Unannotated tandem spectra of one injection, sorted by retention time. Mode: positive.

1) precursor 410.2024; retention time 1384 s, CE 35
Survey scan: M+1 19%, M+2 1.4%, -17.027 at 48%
# m/z|intensità
393.9345|999
393.1923|175
357.6538|32

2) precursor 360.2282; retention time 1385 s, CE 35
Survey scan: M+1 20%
# m/z|intensità
273.2735|999
188.1136|624
255.1193|473
159.1797|399
256.1735|389
231.0086|251
187.0977|208
205.0703|193
301.2744|176
314.2356|135
185.1564|116
342.1813|108
226.1658|88
146.0764|78
300.0753|74
210.2430|67
229.2820|54
170.1984|49
241.0098|42
203.1414|42
238.1697|41
306.9531|35
283.1418|35
272.1785|31
213.1456|31

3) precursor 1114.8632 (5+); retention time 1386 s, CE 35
# m/z|intensità
1352.6967|999
1369.1617|723
1364.9115|660
1081.8149|505
1348.2836|394
1357.1042|379
1353.6185|364
1080.9148|361
1330.7778|350
1351.9440|335
1097.5138|333
1336.4591|315
1328.3560|313
1368.1791|294
1278.7876|278
1326.7939|263
1332.3756|260
1319.9503|260
1324.0829|259
1327.7269|252
1358.0057|241
1349.4205|238
1365.9315|223
1356.3281|217
1361.3245|214
1331.5778|191
1086.2517|170
1371.8936|168
1095.3267|165
1360.1161|165
1313.0082|163
1306.6472|158
1346.4769|158
1343.2094|152
1271.6240|149
1279.6357|148

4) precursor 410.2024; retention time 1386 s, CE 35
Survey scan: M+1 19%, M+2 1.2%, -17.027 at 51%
# m/z|intensità
392.9458|999
392.3392|312
374.8050|33

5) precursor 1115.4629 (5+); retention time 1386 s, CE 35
# m/z|intensità
1352.9042|999
1364.7510|491
1352.2063|441
1368.7190|429
1331.7050|336
1081.0635|304
1356.9709|292
1328.2986|291
1081.7980|278
1327.5902|267
1320.3807|264
1279.3064|260
1365.5054|259
1369.3939|244
1360.8762|242
1095.2694|212
1371.1588|206
1348.3983|165
1086.2452|160
1332.8654|157
1324.6324|157
1089.5013|152
1329.9581|149
1097.7528|147
1336.1517|145
1096.9202|143
1313.6466|143
1356.0359|142
1323.6260|140
1326.6715|137
1092.3472|126
1091.3959|125
1330.7697|122
1303.1053|114
1353.9442|113
1308.4937|113

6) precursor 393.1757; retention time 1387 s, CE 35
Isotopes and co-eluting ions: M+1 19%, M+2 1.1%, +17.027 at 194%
# m/z|intensità
145.1244|999
375.0909|624
356.9012|421
374.3907|254
127.0839|233
339.0615|115
149.0791|104
150.0668|58
307.1026|46
187.1229|40
231.1501|33
278.9235|31

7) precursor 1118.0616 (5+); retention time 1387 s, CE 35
# m/z|intensità
1356.6132|999
1369.0446|739
1355.8729|606
1084.5081|393
1372.7218|368
1105.3304|363
1335.6738|336
1360.4722|308
1327.4899|290
1334.4097|278
1100.0417|257
1365.1012|222
1278.9973|219
1331.5188|213
1340.1974|205
1372.0775|202
1094.4763|193
1352.3650|186
1338.7643|180
1317.1069|177
1324.2863|176
1083.9071|169
1332.1653|166
1351.6833|162
1374.9144|158
1291.8022|152
1098.2389|149
1367.8776|148
1328.3265|148
1085.4733|145
1357.8510|143
1071.2617|138
1336.5387|135
1301.9767|127
1349.3549|124
1335.0531|124

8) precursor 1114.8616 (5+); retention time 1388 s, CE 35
# m/z|intensità
1352.3933|999
1353.1559|609
1368.7542|574
1327.4952|385
1356.5532|358
1364.4340|345
1080.9650|322
1353.7874|315
1278.9044|314
1365.3555|295
1279.7307|292
1331.8251|284
1330.6711|267
1328.5560|262
1081.7134|229
1348.8141|229
1320.9960|225
1324.3383|213
1094.8499|202
1357.5256|202
1097.0652|193
1371.7841|188
1347.8141|184
1361.4423|178
1332.9956|169
1336.3849|169
1351.5475|161
1091.7448|154
1323.2098|153
1312.9022|152
1345.5940|151
1369.8920|148
1290.5493|132
1100.5548|127
1089.4446|126
1313.8240|125

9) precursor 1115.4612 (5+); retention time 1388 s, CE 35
# m/z|intensità
1352.8578|999
1365.1954|520
1356.7118|413
1368.8625|347
1081.0724|345
1352.0450|276
1097.0486|220
1348.0870|217
1082.0276|210
1331.3107|198
1331.9797|194
1330.4750|190
1336.1548|188
1327.6044|168
1324.3290|150
1279.4330|149
1328.2522|140
1348.7062|138
1360.6743|135
1326.5675|130
1345.7748|125
1371.0277|121
1278.7915|117
1095.1003|116
1320.5289|115
1085.8120|114
1371.8348|113
1357.5741|112
1312.7329|108
1102.4425|106
1317.0344|106
1364.4730|104
1368.2614|101
1369.5377|95
1306.2476|92
1077.5909|89

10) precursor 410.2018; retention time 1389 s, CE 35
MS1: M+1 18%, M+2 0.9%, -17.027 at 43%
# m/z|intensità
392.8161|999
400.7796|51
374.8814|46

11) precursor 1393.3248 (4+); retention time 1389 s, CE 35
# m/z|intensità
1371.1780|999
1705.3019|872
1351.3737|718
1704.6986|411
1334.7178|410
1342.6030|345
1366.7262|289
1356.9387|256
1699.0013|234
1775.2672|231
1791.8014|227
1364.6469|192
1330.6709|191
1737.4366|189
1790.9569|185
1719.5145|183
1339.2371|176
1699.7441|165
1352.8022|160
1649.1261|156
1369.0624|155
1375.7542|154
1743.2664|151
1819.3351|145
1802.9408|144
1346.7645|143
1372.3364|143
1751.9939|143
1359.6521|141
1626.7975|137
1778.9608|132
1814.4730|130
1757.9957|130
1360.6356|128
1662.2769|127
1675.0602|125

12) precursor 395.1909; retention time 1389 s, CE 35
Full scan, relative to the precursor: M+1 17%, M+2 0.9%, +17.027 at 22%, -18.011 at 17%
# m/z|intensità
376.7518|999
248.9423|271
231.0391|167
375.7140|87
248.2848|75
129.0666|60
358.0841|42
359.0318|37
127.0729|36

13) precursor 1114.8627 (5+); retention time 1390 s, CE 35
# m/z|intensità
1352.9254|999
1365.1136|464
1357.1766|374
1368.4554|364
1369.4375|283
1081.8398|266
1331.9580|253
1352.2799|249
1348.2032|247
1327.8176|234
1331.0522|233
1081.1431|223
1323.9633|168
1351.4773|164
1356.2521|163
1349.2920|160
1364.2927|154
1096.9058|149
1279.4355|148
1353.9984|146
1371.2936|144
1095.0630|142
1320.8544|139
1329.4648|118
1326.8148|113
1366.1597|112
1086.4138|111
1335.8726|110
1334.5909|107
1336.8163|105
1316.0542|103
1312.8347|102
1339.8094|99
1278.7722|96
1328.5275|95
1091.5514|94

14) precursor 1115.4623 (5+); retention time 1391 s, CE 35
# m/z|intensità
1353.0529|999
1365.1603|705
1352.2650|619
1369.0424|533
1081.1860|450
1356.3147|356
1348.1616|335
1327.5656|308
1331.5283|300
1324.7697|287
1328.4313|268
1360.9545|265
1313.2119|257
1371.3986|245
1357.2653|243
1095.2141|236
1368.2402|227
1330.5297|216
1097.5382|200
1336.0120|194
1279.5197|192
1339.3075|181
1332.4005|180
1334.4995|167
1085.8392|164
1364.0939|157
1306.0515|145
1343.6075|145
1303.7906|144
1287.6451|142
1323.7509|133
1278.7018|133
1288.7047|130
1321.3397|123
1100.5413|122
1089.2723|122

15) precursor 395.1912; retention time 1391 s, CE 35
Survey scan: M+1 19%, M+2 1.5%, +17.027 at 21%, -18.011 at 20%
# m/z|intensità
376.6617|999
249.0834|234
230.9533|222
375.8575|125
129.0916|49
359.0428|41

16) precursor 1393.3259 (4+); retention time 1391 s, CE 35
# m/z|intensità
1705.0851|999
1371.0388|684
1351.2115|474
1334.8009|257
1698.9438|218
1366.6262|210
1781.8663|201
1346.7307|191
1791.5758|190
1362.2362|176
1357.2383|160
1364.2997|158
1342.4247|152
1775.3707|151
1352.3757|149
1780.9965|146
1825.2582|144
1375.4333|132
1365.0651|128
1665.1627|125
1648.6681|119
1743.1560|117
1359.9382|117
1719.5800|110
1699.5531|109
1337.9332|106
1378.0094|105
1650.5673|103
1668.1298|102
1637.3335|102
1785.5891|101
1369.0817|101
1327.6322|97
1382.0779|97
1331.5785|95
1759.9967|94

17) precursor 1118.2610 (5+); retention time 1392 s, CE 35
# m/z|intensità
1356.7142|999
1368.9637|411
1331.8353|410
1355.7222|360
1335.9850|352
1372.2357|325
1084.1968|307
1372.8783|282
1334.9922|271
1360.7118|265
1327.5840|263
1352.1145|248
1098.2400|243
1099.6689|232
1278.9095|217
1085.3192|208
1340.0168|207
1324.4891|195
1105.3499|188
1343.3541|174
1364.8223|169
1317.1846|168
1344.3136|158
1374.5577|146
1379.2351|138
1100.9263|135
1349.2482|130
1094.6587|125
1375.5594|123
1319.6478|117
1089.4020|116
1348.1534|113
1370.9366|110
1306.1116|108
1357.7660|105
1328.4711|102

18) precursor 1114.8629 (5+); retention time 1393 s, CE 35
# m/z|intensità
1352.2689|999
1353.1298|790
1369.0042|541
1364.6235|497
1081.1677|455
1327.8115|376
1081.8729|370
1365.5197|359
1279.2385|291
1356.2775|266
1354.0132|256
1348.4141|252
1356.9957|245
1330.4980|225
1085.8757|223
1367.9135|217
1096.8345|210
1331.3851|202
1303.1345|201
1347.4718|189
1371.2307|186
1324.1178|184
1361.4359|178
1336.2899|176
1089.0673|171
1349.2363|160
1092.0681|156
1291.7804|155
1306.3494|147
1278.5376|145
1083.1447|143
1341.0708|139
1332.9425|137
1357.8895|137
1320.4561|137
1346.3318|135

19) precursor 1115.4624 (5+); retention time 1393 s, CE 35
# m/z|intensità
1352.8617|999
1368.8721|441
1365.2838|350
1356.5833|287
1081.4336|277
1279.3734|275
1328.1589|220
1331.6129|198
1364.3004|180
1336.5939|177
1348.0492|172
1371.6469|163
1330.5835|159
1348.8174|155
1313.2462|121
1351.7994|120
1324.8491|116
1361.2792|113
1332.3406|110
1320.9142|106
1357.4303|101
1097.1003|97
1319.8601|95
1323.1276|94
1089.3511|93
1360.4930|93
1082.4089|92
1327.5106|91
1339.2318|89
1102.5835|83
1097.7681|76
1100.4553|73
1345.9427|73
1092.1687|72
1323.9897|72
1343.7247|70

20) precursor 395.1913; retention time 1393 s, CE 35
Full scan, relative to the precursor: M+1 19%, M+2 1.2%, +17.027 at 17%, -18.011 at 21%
# m/z|intensità
376.7939|999
248.9441|313
230.9059|193
375.9104|123
380.1030|35
358.6923|33

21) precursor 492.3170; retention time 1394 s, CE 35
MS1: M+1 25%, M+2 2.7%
# m/z|intensità
448.3708|999
406.4529|34

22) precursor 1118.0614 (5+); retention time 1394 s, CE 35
# m/z|intensità
1356.5040|999
1369.0619|323
1372.4542|323
1105.1007|292
1084.3511|282
1368.1532|237
1335.8115|217
1360.2126|194
1316.8396|192
1360.9359|183
1355.4437|180
1351.7108|177
1364.6373|174
1099.9518|167
1340.0435|163
1098.1901|159
1331.9194|155
1331.0968|146
1334.1848|136
1089.3125|136
1274.4388|125
1352.4806|123
1357.8485|121
1324.0453|119
1094.8561|116
1375.2377|115
1327.9020|113
1279.1169|110
1334.9697|110
1088.6189|107
1338.1177|105
1096.7896|100
1071.5232|97
1319.8688|96
1295.9878|92
1066.7087|87

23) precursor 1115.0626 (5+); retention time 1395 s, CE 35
# m/z|intensità
1352.6056|999
1353.4908|612
1365.0272|481
1368.6252|461
1356.3416|412
1327.7040|353
1331.8320|333
1082.0664|327
1278.7733|311
1081.1698|235
1328.6676|227
1348.1862|220
1336.0350|220
1360.9524|215
1324.4498|197
1097.4219|196
1349.0299|194
1371.6449|194
1369.5116|192
1313.1978|184
1330.6727|177
1279.8210|170
1092.2714|161
1086.1406|160
1095.0801|152
1340.1577|147
1321.1552|134
1364.0139|134
1351.7347|134
1365.7438|132
1316.9474|132
1274.4907|131
1320.2679|123
1345.9708|122
1323.5543|120
1357.1616|114

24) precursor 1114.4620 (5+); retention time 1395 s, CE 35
# m/z|intensità
1352.1620|999
1368.3740|732
1278.8444|556
1364.8871|520
1327.6418|498
1323.1986|384
1331.5389|358
1356.3811|340
1081.0598|323
1347.9414|302
1330.3798|281
1361.2111|264
1370.8602|255
1097.0930|252
1324.0708|236
1335.8309|234
1339.4497|232
1094.9252|226
1320.4734|204
1363.8031|187
1353.7333|186
1354.7600|175
1366.4049|173
1092.0778|160
1077.5752|154
1336.6823|145
1343.6608|138
1102.2495|135
1351.1710|134
1335.0887|130
1308.3094|125
1057.0352|125
1360.3365|122
1332.3280|115
1342.3755|111
1338.1292|110

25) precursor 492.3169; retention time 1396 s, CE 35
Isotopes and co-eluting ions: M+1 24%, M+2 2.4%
# m/z|intensità
448.3759|999
406.4013|37

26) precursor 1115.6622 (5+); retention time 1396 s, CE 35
# m/z|intensità
1352.9725|999
1365.3052|612
1368.7347|421
1352.2076|398
1081.2477|318
1082.0159|314
1356.6067|309
1279.4237|303
1332.0850|300
1328.0653|273
1357.3920|243
1331.2534|217
1095.2853|209
1348.7271|195
1369.4169|193
1336.2482|180
1364.1824|179
1371.5747|166
1100.5889|165
1320.4290|158
1327.2560|147
1323.8798|140
1348.0387|131
1086.2498|122
1334.1199|121
1307.9091|120
1306.3889|119
1309.1702|116
1354.0461|114
1343.9631|105
1345.6656|104
1317.2560|103
1324.7307|97
1339.3326|95
1360.9727|95
1088.9893|94

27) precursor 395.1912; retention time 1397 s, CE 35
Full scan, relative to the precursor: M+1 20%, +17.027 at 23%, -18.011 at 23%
# m/z|intensità
376.9907|999
376.2927|656
248.9114|278
231.0517|275
386.0132|59
333.1672|51
350.2520|47
127.1607|43
147.0162|41
364.3394|38
354.1058|35
232.9282|35
362.3091|35
336.2721|33
189.1612|32
354.8911|30

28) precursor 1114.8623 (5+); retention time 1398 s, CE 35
# m/z|intensità
1352.4229|999
1353.2980|761
1364.6272|554
1356.5758|529
1368.7417|457
1081.0953|435
1331.8159|424
1327.5612|420
1365.6704|311
1330.5905|293
1361.0070|282
1278.8079|269
1369.5917|261
1324.2134|248
1082.0819|239
1328.6436|217
1372.0635|208
1371.0399|194
1097.4553|187
1336.1417|175
1357.5547|173
1348.6926|171
1351.3170|168
1332.6633|159
1320.7028|158
1348.0751|152
1091.3702|149
1279.5571|143
1319.8693|140
1360.1090|136
1334.2723|135
1086.4546|135
1312.7318|131
1343.8209|131
1100.8003|130
1335.4946|130

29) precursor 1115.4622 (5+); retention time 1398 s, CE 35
# m/z|intensità
1352.7155|999
1368.8695|462
1081.3025|431
1365.1747|351
1327.6414|254
1356.6520|243
1331.8557|236
1348.4669|210
1278.9336|204
1097.0925|183
1351.6239|138
1347.5430|132
1371.5165|124
1085.8755|120
1332.8142|119
1360.3829|108
1279.6995|105
1091.6102|104
1339.8582|102
1355.7528|92
1320.7177|91
1090.1101|89
1319.8505|89
1100.5133|87
1089.1946|87
1331.0841|86
1095.5195|83
1316.1807|81
1336.6390|81
1361.2975|78
1314.6244|77
1335.7267|76
1323.3560|76
1082.5065|74
1364.4116|74
1330.3790|73

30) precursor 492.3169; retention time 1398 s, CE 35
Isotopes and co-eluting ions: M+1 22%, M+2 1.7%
# m/z|intensità
448.3451|999
406.4185|43

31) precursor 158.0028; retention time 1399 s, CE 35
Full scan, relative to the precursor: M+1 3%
# m/z|intensità
117.0374|999
107.0270|274

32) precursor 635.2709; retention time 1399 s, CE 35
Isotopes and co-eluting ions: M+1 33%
# m/z|intensità
617.2134|999
589.3481|60
480.2440|54
498.2009|47

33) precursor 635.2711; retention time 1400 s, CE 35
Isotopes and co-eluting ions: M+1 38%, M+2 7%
# m/z|intensità
617.2586|999
618.2294|322
480.1884|51
498.1177|49
589.3118|49

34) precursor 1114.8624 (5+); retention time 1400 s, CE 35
# m/z|intensità
1352.4480|999
1081.1919|492
1368.5084|456
1356.5927|346
1327.5175|334
1364.1052|317
1365.0236|311
1347.9417|301
1330.9512|261
1331.8746|254
1336.3591|239
1279.1477|228
1360.9476|224
1097.0210|184
1091.3698|169
1320.8080|166
1371.3419|123
1345.4275|114
1313.2097|110
1094.9817|107
1351.6791|105
1328.1511|103
1086.3390|102
1082.2520|100
1316.3682|96
1339.0992|93
1353.6639|90
1274.8043|89
1089.0701|88
1319.6561|88
1311.3831|82
1323.6879|81
1324.5529|80
1303.2235|78
1344.2594|78
1354.8602|76

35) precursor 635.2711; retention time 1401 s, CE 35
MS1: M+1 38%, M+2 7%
# m/z|intensità
617.2259|999
618.2773|879
498.2321|68
480.2294|53
590.3973|47
481.2241|43
589.3018|42
468.2551|40

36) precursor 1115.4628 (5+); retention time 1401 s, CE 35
# m/z|intensità
1352.8433|999
1365.2391|381
1368.6688|314
1081.2170|294
1356.6075|285
1348.1348|202
1278.9900|190
1328.3861|186
1331.5092|169
1360.8109|168
1369.3693|162
1327.3301|160
1357.4729|144
1335.8765|140
1332.2006|139
1364.2510|119
1313.1138|117
1096.7576|115
1082.2847|112
1320.4275|109
1330.0876|103
1324.1456|102
1095.1516|99
1351.8613|95
1336.7191|94
1349.0459|90
1319.2600|89
1092.0471|87
1330.8187|85
1307.3724|83
1333.0906|81
1334.4631|80
1294.5039|79
1086.4529|79
1351.2180|79
1345.4335|77

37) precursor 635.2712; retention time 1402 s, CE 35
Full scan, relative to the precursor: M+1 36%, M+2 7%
# m/z|intensità
617.2422|999
618.2422|328
480.2129|61
589.2707|53
498.2137|43

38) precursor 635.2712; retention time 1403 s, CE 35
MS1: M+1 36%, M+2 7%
# m/z|intensità
617.2372|999
618.2160|320
498.1761|58
480.2129|50
589.3251|46

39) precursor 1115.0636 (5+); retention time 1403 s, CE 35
# m/z|intensità
1352.5730|999
1365.0367|510
1368.5212|328
1081.5709|325
1356.9473|246
1330.4823|214
1356.1171|211
1327.9061|202
1278.8533|194
1089.4653|192
1331.6605|186
1371.1161|166
1327.2738|162
1336.3513|159
1097.0879|151
1332.5046|151
1363.8531|149
1348.2294|149
1080.9657|149
1320.1095|142
1091.8291|132
1361.0375|131
1308.4176|129
1324.2303|124
1351.3795|119
1094.9299|113
1291.4423|106
1353.6947|104
1339.3594|104
1323.5045|103
1274.4768|94
1325.5071|89
1287.5437|88
1357.9226|86
1082.5403|84
1344.0804|84

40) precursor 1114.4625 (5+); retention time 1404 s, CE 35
# m/z|intensità
1352.2701|999
1364.5332|680
1368.3314|595
1331.5834|470
1330.5331|443
1081.0492|438
1327.6996|352
1347.6991|326
1278.5831|265
1356.3704|261
1096.9359|237
1094.7520|225
1335.6505|219
1323.9313|212
1329.5358|191
1319.1309|187
1320.1375|185
1091.7473|184
1361.2074|174
1333.8687|172
1077.3657|167
1336.4130|157
1345.3179|151
1371.2714|148
1291.3533|147
1312.8904|145
1274.1952|139
1355.1818|133
1306.8444|130
1279.3071|123
1353.8945|123
1309.1716|121
1326.9384|121
1263.2161|118
1370.4222|118
1232.3167|117

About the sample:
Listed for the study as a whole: Physcomitrium patens, blank sample
Mass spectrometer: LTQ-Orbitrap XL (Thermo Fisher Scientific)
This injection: organism: Physcomitrium patens; strain: Gransden; treatment: control; tissue: gametophore
Data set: Physcomitrella patens metabolite analysis using stable isotopes
